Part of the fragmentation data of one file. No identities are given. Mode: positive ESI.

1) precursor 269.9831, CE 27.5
138.0549 <100>, 119.0192 <72>, 216.0000 <71>, 269.9823 <58>, 56.9656 <48>, 259.9910 <47>, 97.0291 <46>, 69.0705 <39>, 133.0342 <37>, 196.8387 <37>, 67.9911 <36>, 65.0081 <32>, 154.0008 <31>

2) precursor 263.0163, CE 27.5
199.0179 <100>, 116.0714 <80>, 161.0295 <73>, 134.0817 <64>, 144.0117 <50>, 143.0180 <50>, 160.0063 <44>, 84.0448 <40>, 141.9957 <40>, 98.0603 <39>, 197.2015 <34>, 124.8916 <33>, 98.9579 <33>, 188.9500 <31>

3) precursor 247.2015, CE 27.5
104.1074 <100>, 60.0816 <4>

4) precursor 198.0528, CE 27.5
198.0528 <100>, 126.0318 <2>, 58.0658 <1>

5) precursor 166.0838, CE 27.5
166.0840 <100>, 100.1125 <8>, 58.0660 <5>

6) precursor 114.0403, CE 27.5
72.9378 <100>, 56.9656 <76>, 72.0451 <44>, 90.9482 <33>, 74.0482 <19>, 108.9586 <14>, 71.9410 <9>, 100.0248 <5>, 57.0343 <4>, 67.0299 <4>, 69.0706 <3>, 69.0341 <3>, 87.0559 <3>, 79.0548 <2>

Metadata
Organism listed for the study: Artocarpus heterophyllus
Acquired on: Q Exactive
Data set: Reference metabolome of Artocarpus heterophyllus, several tissues, redundant spectra removed
